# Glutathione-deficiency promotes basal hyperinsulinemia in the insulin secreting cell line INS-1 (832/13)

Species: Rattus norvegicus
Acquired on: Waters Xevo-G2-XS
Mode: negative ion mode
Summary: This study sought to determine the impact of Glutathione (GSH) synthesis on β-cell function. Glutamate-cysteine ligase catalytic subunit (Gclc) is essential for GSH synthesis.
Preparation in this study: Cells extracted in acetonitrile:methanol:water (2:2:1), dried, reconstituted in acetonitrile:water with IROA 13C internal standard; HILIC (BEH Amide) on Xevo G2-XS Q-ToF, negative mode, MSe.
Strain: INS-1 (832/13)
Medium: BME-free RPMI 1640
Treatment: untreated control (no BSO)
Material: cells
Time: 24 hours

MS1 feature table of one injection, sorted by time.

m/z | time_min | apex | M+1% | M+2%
241.057 | 0.49 | 3.7e4 | - | -
236.098 | 0.49 | 3.6e4 | - | -
295.140 | 0.49 | 3.6e4 | 16 | -
165.042 | 0.49 | 3.2e4 | - | -
225.012 | 0.49 | 3.0e4 | - | -
793.520 | 0.49 | 2.3e4 | 36 | -
875.539 | 0.49 | 2.3e4 | 50 | 16
601.369 | 0.49 | 1.5e4 | - | -
396.221 | 0.49 | 1.3e4 | - | -
242.015 | 0.49 | 8.2e3 | - | -
410.139 | 0.49 | 7.4e3 | - | -
314.875 | 0.49 | 6.3e3 | - | -
470.161 | 0.49 | 5.6e3 | - | -
278.944 | 0.49 | 5.2e3 | - | -
273.631 | 0.50 | 6.2e4 | - | -
264.070 | 0.50 | 6.0e4 | - | -
205.162 | 0.50 | 4.8e4 | - | -
274.130 | 0.50 | 3.3e4 | 21 | -
873.527 | 0.50 | 2.3e4 | - | -
449.297 | 0.50 | 2.0e4 | 28 | -
321.174 | 0.50 | 1.2e4 | - | -
833.515 | 0.50 | 1.1e4 | 47 | -
765.489 | 0.50 | 9.4e3 | - | -
569.248 | 0.50 | 9.2e3 | - | -
386.142 | 0.50 | 6.7e3 | - | -
303.202 | 0.50 | 6.2e3 | - | -
365.026 | 0.50 | 6.6e4 | 13 | 40
208.100 | 0.50 | 5.1e4 | - | -
273.628 | 0.50 | 5.1e4 | 14 | -
677.408 | 0.50 | 4.4e4 | 39 | 10
152.985 | 0.50 | 3.7e4 | - | -
727.449 | 0.50 | 3.4e4 | 41 | -
404.152 | 0.50 | 3.3e4 | - | -
341.183 | 0.50 | 2.9e4 | - | -
655.686 | 0.50 | 2.6e4 | - | -
297.050 | 0.50 | 2.6e4 | - | -
475.267 | 0.50 | 2.3e4 | 27 | -
807.502 | 0.50 | 2.0e4 | 44 | -
447.384 | 0.50 | 1.7e4 | - | -
489.281 | 0.50 | 1.7e4 | - | -
211.007 | 0.50 | 1.6e4 | - | -
314.081 | 0.50 | 1.4e4 | - | -
402.136 | 0.50 | 1.3e4 | - | -
691.402 | 0.50 | 1.3e4 | 43 | -
445.373 | 0.50 | 1.3e4 | - | -
392.046 | 0.50 | 1.2e4 | - | -
836.568 | 0.50 | 1.1e4 | 54 | -
709.436 | 0.50 | 9.8e3 | 46 | -
737.458 | 0.50 | 8.7e3 | 40 | -
701.432 | 0.50 | 8.0e3 | - | -
446.378 | 0.50 | 7.8e3 | - | -
315.080 | 0.50 | 7.5e3 | - | -
805.489 | 0.50 | 7.0e3 | 46 | -
461.369 | 0.50 | 6.1e3 | - | -
574.340 | 0.50 | 5.9e3 | - | -
329.383 | 0.51 | 7.9e4 | - | -
211.135 | 0.51 | 5.9e4 | - | -
388.516 | 0.51 | 3.0e4 | - | -
307.159 | 0.51 | 2.5e4 | - | -
372.163 | 0.51 | 2.4e4 | - | -
812.566 | 0.51 | 2.3e4 | 53 | -
207.141 | 0.51 | 2.1e4 | - | -
373.050 | 0.51 | 2.1e4 | - | -
810.552 | 0.51 | 1.8e4 | 50 | -
739.472 | 0.51 | 1.3e4 | - | -
219.178 | 0.51 | 1.2e4 | - | -
725.437 | 0.51 | 1.2e4 | - | -
357.152 | 0.51 | 8.8e3 | - | -
164.036 | 0.51 | 8.0e3 | - | -
171.982 | 0.51 | 7.9e3 | - | -
281.127 | 0.51 | 7.2e3 | - | -
391.245 | 0.52 | 3.5e4 | 15 | -
786.550 | 0.52 | 2.6e4 | - | -
191.108 | 0.52 | 2.3e4 | - | -
854.573 | 0.52 | 2.3e4 | 46 | -
852.562 | 0.52 | 1.9e4 | - | -
361.183 | 0.52 | 1.2e4 | - | -
645.394 | 0.52 | 1.0e4 | - | -
305.217 | 0.52 | 5.9e3 | - | -
149.011 | 0.52 | 7.3e4 | - | -
396.229 | 0.52 | 4.0e4 | - | -
830.573 | 0.52 | 3.8e4 | 23 | -
828.561 | 0.52 | 2.9e4 | 47 | -
434.268 | 0.52 | 2.6e4 | - | -
359.165 | 0.52 | 2.4e4 | 24 | -
240.063 | 0.52 | 2.1e4 | - | -
395.248 | 0.52 | 1.1e4 | - | -
130.067 | 0.52 | 1.0e4 | - | -
617.358 | 0.52 | 1.0e4 | - | -
381.116 | 0.52 | 9.9e3 | - | -
150.011 | 0.52 | 7.0e3 | - | -
282.079 | 0.52 | 6.8e3 | - | -
358.238 | 0.54 | 4.7e4 | - | -
463.272 | 0.54 | 3.2e4 | - | -
599.360 | 0.54 | 2.1e4 | - | -
248.973 | 0.54 | 1.5e4 | - | -
802.543 | 0.54 | 1.3e4 | - | -
523.292 | 0.54 | 9.9e3 | - | -
406.165 | 0.54 | 8.4e3 | - | -
312.300 | 0.54 | 6.7e3 | - | -
